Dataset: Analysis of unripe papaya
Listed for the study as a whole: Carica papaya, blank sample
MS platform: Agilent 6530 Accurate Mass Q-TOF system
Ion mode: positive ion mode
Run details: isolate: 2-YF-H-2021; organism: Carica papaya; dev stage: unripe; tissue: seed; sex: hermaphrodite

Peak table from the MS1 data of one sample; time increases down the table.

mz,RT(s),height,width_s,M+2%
117.091,2233,1.4e3,10,-
427.367,2234,3.1e3,4,-
158.080,2234,1.4e3,16,-
338.338,2234,1.4e3,8,-
833.227,2236,1.2e3,2,-
312.359,2237,1.8e3,14,-
449.329,2237,1.2e3,3,-
405.298,2237,1.2e3,5,-
155.148,2239,1.2e3,3,-
428.376,2240,1.2e3,9,-
193.144,2240,1.3e3,12,-
291.192,2241,1.2e3,5,-
338.339,2241,1.7e3,14,-
384.343,2241,2.2e3,14,-
449.335,2241,1.4e3,4,-
698.582,2242,1.4e3,22,-
449.327,2242,1.3e3,5,-
399.236,2242,1.3e3,18,-
484.387,2242,1.2e3,6,-
163.131,2242,3.5e3,37,-
112.087,2243,1.2e3,3,-
449.331,2244,1.3e3,2,-
158.082,2245,1.2e3,5,-
572.432,2245,1.2e3,8,-
833.235,2246,1.3e3,21,-
452.318,2246,1.4e3,3,-
291.192,2247,1.2e3,5,-
460.360,2247,1.2e3,3,-
193.145,2248,1.5e3,2,-
117.091,2248,1.2e3,7,-
516.425,2249,1.2e3,4,-
172.096,2249,2.5e3,11,-
291.194,2249,1.4e3,12,-
279.156,2250,2.3e3,4,-
516.418,2250,1.2e3,3,-
427.371,2251,3.2e3,18,-
433.328,2251,2.5e3,31,-
312.359,2251,1.5e3,7,-
449.330,2251,1.5e3,7,-
158.081,2251,1.2e3,12,-
193.145,2251,1.2e3,3,-
193.143,2252,1.5e3,11,-
155.150,2252,1.4e3,8,-
705.508,2252,2.4e3,1,-
573.434,2252,2.2e3,2,-
649.462,2252,1.7e3,1,-
604.446,2252,1.5e3,1,-
529.406,2252,1.4e3,1,-
664.456,2252,1.3e3,2,-
489.393,2252,1.5e3,18,-
417.363,2252,1.2e3,12,-
832.235,2253,1.7e3,49,-
686.207,2254,1.2e3,3,-
433.326,2254,2.0e3,2,-
740.643,2255,1.3e3,2,-
193.147,2255,1.2e3,2,-
712.603,2256,1.3e3,12,-
172.100,2256,1.7e3,3,-
279.162,2257,2.2e3,3,-
432.200,2257,1.2e3,3,-
244.189,2257,2.5e3,6,-
172.097,2257,2.4e3,6,-
230.245,2257,1.3e3,23,-
432.191,2257,1.3e3,5,-
832.233,2258,1.5e3,4,-
663.449,2259,1.4e3,2,-
405.299,2259,1.3e3,12,-
279.156,2259,2.6e3,5,-
369.424,2260,3.2e3,5,-
427.308,2260,1.5e3,3,-
685.199,2260,1.9e3,33,-
833.232,2260,1.3e3,5,-
726.617,2260,1.3e3,38,-
922.010,2261,2.7e3,2,-
628.373,2261,1.2e3,6,-
663.460,2262,1.3e3,2,-
776.228,2262,3.3e3,14,-
833.246,2262,1.2e3,1,-
444.386,2263,2.1e3,5,-
823.516,2263,1.3e3,3,-
777.230,2263,3.0e3,10,-
489.395,2263,1.4e3,12,-
686.203,2263,1.2e3,2,-
158.080,2263,1.2e3,1,-
338.338,2263,1.2e3,8,-
433.330,2266,1.8e3,11,-
244.189,2266,2.4e3,33,-
833.235,2267,1.3e3,13,-
230.245,2267,1.4e3,3,-
452.317,2267,1.4e3,2,-
117.090,2267,1.2e3,4,-
158.083,2268,1.2e3,10,-
660.483,2268,1.2e3,3,-
193.144,2268,1.2e3,15,-
226.178,2268,3.2e3,38,-
659.401,2269,1.3e3,8,-
312.359,2269,1.3e3,5,-
291.193,2269,1.3e3,8,-
284.295,2270,2.5e3,4,-
449.330,2270,1.4e3,14,-
179.073,2270,1.3e3,2,-
823.505,2271,1.5e3,9,-
172.097,2271,2.0e3,12,-
740.645,2271,1.3e3,2,-
449.335,2271,1.2e3,1,-
117.092,2272,1.3e3,14,-
279.158,2272,2.5e3,25,-
663.453,2273,1.6e3,29,-
440.355,2273,1.2e3,2,-
284.302,2274,1.3e3,4,-
312.358,2275,1.3e3,4,-
427.307,2275,1.3e3,2,-
850.246,2276,2.4e3,17,-
179.069,2276,1.7e3,6,-
489.395,2276,1.2e3,11,-
572.429,2276,1.6e3,19,-
601.442,2276,1.2e3,3,-
852.244,2277,1.6e3,12,-
356.280,2277,1.2e3,3,-
851.246,2278,1.8e3,16,-
444.390,2278,1.9e3,15,-
834.233,2278,1.4e3,52,-
364.254,2279,2.6e3,6,-
572.422,2279,1.5e3,3,-
823.505,2280,1.9e3,27,-
579.431,2280,1.2e3,5,-
130.050,2280,1.7e3,22,-
312.359,2281,1.5e3,31,-
572.428,2282,1.4e3,13,-
579.422,2282,1.3e3,3,-
114.090,2283,1.5e3,31,-
824.511,2283,1.2e3,8,-
433.329,2283,1.6e3,10,-
172.096,2284,2.1e3,10,-
628.373,2284,1.2e3,14,-
572.434,2284,1.2e3,3,-
392.286,2284,2.1e3,24,-
193.143,2285,1.3e3,6,-
490.416,2287,1.4e3,4,-
557.414,2287,1.3e3,5,-
490.410,2288,1.2e3,9,-
557.911,2289,1.2e3,4,-
489.397,2289,1.4e3,1,-
392.284,2289,2.2e3,5,-
557.407,2289,1.6e3,1,-
193.142,2289,1.2e3,3,-
230.244,2289,1.2e3,13,-
398.230,2290,3.1e3,38,-
510.418,2290,1.7e3,3,-
428.377,2290,1.3e3,11,-
392.289,2291,1.8e3,2,-
616.459,2292,1.3e3,3,-
659.404,2293,1.4e3,20,-
279.157,2293,2.2e3,13,-
117.091,2293,1.2e3,5,-
535.395,2294,2.0e3,3,-
155.150,2294,1.2e3,8,-
488.390,2294,3.6e3,36,-
427.371,2294,3.5e3,35,-
685.199,2294,1.4e3,9,-
712.599,2294,1.3e3,6,-
516.419,2294,1.3e3,22,-
392.285,2294,2.2e3,5,-
172.096,2294,2.1e3,13,-
659.414,2294,1.2e3,1,-
535.403,2295,1.4e3,3,-
490.414,2296,1.5e3,7,-
433.327,2296,2.0e3,16,-
740.633,2296,1.5e3,42,-
444.389,2296,1.4e3,4,-
244.191,2296,1.9e3,3,-
59.057,2297,1.2e3,2,-
228.195,2297,3.1e3,2,-
513.387,2298,1.7e3,4,-
405.299,2300,1.2e3,18,-
823.505,2300,1.3e3,13,-
513.389,2301,1.6e3,3,-
631.188,2301,1.3e3,5,-
628.368,2301,1.4e3,10,-
226.178,2302,2.1e3,25,-
513.384,2302,1.5e3,2,-
630.189,2302,2.7e3,5,-
340.390,2302,2.5e3,73,-
726.619,2302,1.4e3,14,-
491.378,2302,1.4e3,4,-
427.308,2302,1.2e3,3,-
440.355,2303,1.2e3,10,-
444.392,2303,1.7e3,9,-
428.376,2303,1.3e3,19,-
279.157,2304,2.3e3,6,-
130.049,2304,1.5e3,27,-
398.229,2304,2.9e3,109,-
244.189,2304,1.8e3,21,-
491.375,2306,1.7e3,8,-
343.283,2306,1.5e3,2,-
449.329,2306,1.3e3,12,-
364.255,2306,1.4e3,7,-
684.195,2307,2.0e3,67,-
488.390,2308,3.4e3,94,-
659.403,2309,1.3e3,6,-
